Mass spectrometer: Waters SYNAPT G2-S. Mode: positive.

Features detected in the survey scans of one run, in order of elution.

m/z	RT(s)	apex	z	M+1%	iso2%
508.002	4	2.1e2	-	-	-
219.058	4	1.0e2	-	-	-
183.112	4	2.8e2	-	-	-
187.126	4	1.4e2	-	-	-
159.059	5	1.7e2	-	-	-
182.193	5	8.9e1	-	-	-
759.226	5	8.7e1	-	-	-
769.131	5	1.5e2	-	-	-
385.070	6	1.6e2	-	-	-
170.129	6	1.5e2	-	-	-
261.126	6	2.2e2	-	-	-
790.107	6	1.1e2	-	-	-
429.036	7	2.2e2	-	-	-
261.128	7	1.5e2	-	-	-
219.056	7	1.4e2	-	-	-
508.010	7	1.9e2	-	-	-
197.128	7	1.4e2	-	-	-
517.692	7	1.6e2	-	-	-
210.112	7	1.0e2	-	-	-
413.265	7	8.4e1	-	-	-
177.128	7	1.7e2	-	-	-
385.563	7	9.5e1	-	-	-
124.024	8	3.6e2	-	-	-
281.102	8	1.7e2	-	-	-
126.021	8	6.6e1	-	-	-
219.176	8	9.9e1	-	-	-
308.091	8	1.7e2	-	-	-
450.016	8	2.0e2	-	-	-
187.128	8	1.2e2	-	-	-
790.106	8	1.7e2	-	-	-
341.093	8	1.5e2	-	-	-
150.113	9	3.2e2	-	-	-
518.199	9	2.9e2	-	-	-
159.059	9	1.8e2	-	-	-
380.118	9	1.5e2	-	-	-
365.105	9	3.4e2	-	-	-
139.123	9	1.1e2	-	-	-
385.065	9	2.6e2	-	-	-
391.285	9	1.3e2	-	-	-
105.034	9	9.3e1	-	-	-
128.954	10	3.6e2	-	-	-
261.128	10	2.2e2	-	-	-
156.077	10	1.6e2	-	-	-
157.043	10	3.6e2	-	-	-
111.092	11	2.3e2	-	-	-
164.929	11	8.3e1	-	-	-
429.045	11	2.7e2	-	-	-
177.128	11	1.4e2	-	-	-
171.150	11	3.3e2	-	-	-
517.694	11	2.3e2	-	-	-
126.023	11	1.7e2	-	-	-
381.078	11	1.7e2	-	-	-
170.094	12	1.4e2	-	-	-
161.096	12	1.0e2	-	-	-
197.128	12	2.2e2	-	-	-
769.120	12	1.6e2	-	-	-
183.114	13	3.5e2	-	-	-
132.102	13	1.6e2	-	-	-
790.101	13	7.8e1	-	-	-
385.067	13	2.6e2	-	-	-
429.040	13	1.7e2	-	-	-
152.057	13	1.3e2	-	-	-
187.126	13	1.1e2	-	-	-
195.123	13	1.2e2	-	-	-
124.025	13	3.7e2	-	-	-
197.130	13	1.6e2	-	-	-
182.190	13	1.6e2	-	-	-
170.096	13	1.3e2	-	-	-
222.112	14	1.6e2	-	-	-
136.064	14	4.0e2	-	-	-
149.024	14	2.2e2	-	-	-
140.002	14	1.7e2	-	-	-
219.060	14	8.3e1	-	-	-
170.130	15	2.1e2	-	-	-
111.093	16	2.1e2	-	-	-
171.153	16	1.4e2	-	-	-
768.114	16	3.3e2	-	-	-
365.103	16	2.5e2	-	-	-
384.558	17	1.3e2	-	-	-
170.097	17	1.0e2	-	-	-
124.025	17	4.4e2	-	-	-
429.035	17	1.7e2	-	-	-
199.181	17	1.8e2	-	-	-
110.072	17	1.3e2	-	-	-
281.099	17	1.2e2	-	-	-
769.127	17	1.2e2	-	-	-
132.102	17	1.0e2	-	-	-
261.128	17	2.4e2	-	-	-
517.691	18	1.8e2	-	-	-
175.055	18	9.4e1	-	-	-
136.932	19	2.0e2	-	-	-
768.119	19	4.2e2	1	29	-
768.131	19	3.6e2	-	-	-
759.236	19	1.3e2	-	-	-
126.078	19	1.2e2	-	-	-
280.100	20	4.3e2	-	-	-
384.565	20	3.3e2	-	-	-
429.039	20	2.1e2	-	-	-
157.043	20	3.5e2	-	-	-
308.090	20	1.0e2	-	-	-
177.128	20	1.4e2	-	-	-
219.056	21	1.0e2	-	-	-
197.129	21	1.4e2	-	-	-
517.696	21	1.9e2	-	-	-
183.113	21	3.5e2	-	-	-
186.912	21	1.0e2	-	-	-
164.929	22	1.2e2	-	-	-
770.116	22	9.1e1	-	-	-
175.055	22	2.0e2	-	-	-
768.130	23	3.7e2	-	-	-
517.696	23	2.6e2	-	-	-
195.120	23	1.6e2	-	-	-
82.998	24	3.4e2	-	-	-
150.113	24	3.2e2	-	-	-
181.109	24	1.3e2	-	-	-
187.127	24	1.2e2	-	-	-
157.042	24	3.7e2	-	-	-
380.120	24	1.2e2	-	-	-
139.049	25	1.6e2	-	-	-
183.113	25	3.2e2	-	-	-
111.092	25	2.6e2	-	-	-
341.093	25	1.5e2	-	-	-
159.060	25	3.5e2	-	-	-
170.097	25	1.5e2	-	-	-
769.119	25	1.2e2	-	-	-
450.018	26	1.5e2	-	-	-
210.112	26	1.2e2	-	-	-
768.130	26	2.2e2	-	-	-
518.195	26	9.7e1	-	-	-
161.097	27	3.4e2	-	-	-
429.040	27	2.8e2	-	-	-
149.022	27	1.4e2	-	-	-
124.025	28	3.3e2	-	-	-
122.060	28	1.6e2	-	-	-
125.027	28	1.7e2	-	-	-
170.129	28	1.7e2	-	-	-
121.040	29	7.0e1	-	-	-
175.053	29	6.2e1	-	-	-
149.024	29	3.1e2	-	-	-
517.695	30	2.2e2	-	-	-
508.002	30	2.3e2	-	-	-
111.092	31	2.3e2	-	-	-
164.930	31	1.4e2	-	-	-
150.112	31	3.4e2	-	-	-
177.128	31	1.6e2	-	-	-
128.954	32	3.0e2	-	-	-
384.563	32	3.5e2	2	50	-
759.226	32	9.3e1	-	-	-
660.866	32	6.3e1	-	-	-
222.113	32	1.0e2	-	-	-
405.569	32	1.5e2	-	-	-
136.076	32	9.9e1	-	-	-
197.128	33	3.1e2	-	-	-
429.039	34	2.3e2	-	-	-
161.097	34	2.1e2	-	-	-
132.103	34	1.2e2	-	-	-
157.044	34	4.2e2	-	-	-
140.002	34	2.0e2	-	-	-
510.691	34	1.0e2	-	-	-
384.562	34	3.7e2	2	55	-
139.050	34	1.2e2	-	-	-
183.113	35	3.9e2	-	-	-
171.149	35	3.0e2	-	-	-
125.025	35	1.1e2	-	-	-
163.040	35	1.1e2	-	-	-
170.097	35	8.3e1	-	-	-
159.042	35	9.1e1	-	-	-
384.566	35	3.2e2	-	-	-
111.090	35	3.0e2	-	-	-
177.129	36	1.8e2	-	-	-
159.059	36	1.4e2	-	-	-
183.112	36	2.6e2	-	-	-
149.023	36	2.5e2	-	-	-
507.999	36	1.6e2	-	-	-
518.198	36	1.3e2	-	-	-
517.694	36	2.8e2	-	-	-
197.126	36	1.3e2	-	-	-
175.055	36	1.3e2	-	-	-
126.023	36	7.2e1	-	-	-
768.121	37	4.1e2	-	-	-
175.052	37	1.8e2	-	-	-
70.066	37	1.1e2	-	-	-
170.097	38	1.5e2	-	-	-
759.217	38	1.4e2	-	-	-
111.092	38	2.5e2	-	-	-
137.067	38	1.4e2	-	-	-
450.015	39	1.6e2	-	-	-
429.042	39	1.4e2	-	-	-
365.105	39	1.8e2	-	-	-
122.059	39	1.4e2	-	-	-
261.124	39	6.9e1	-	-	-
132.100	41	1.2e2	-	-	-
171.147	41	2.1e2	-	-	-
128.954	42	2.0e2	-	-	-
384.565	42	3.5e2	-	-	-
281.103	42	8.3e1	-	-	-
139.050	42	1.0e2	-	-	-
175.054	42	1.2e2	-	-	-
177.130	43	1.1e2	-	-	-
384.559	43	3.6e2	-	-	-
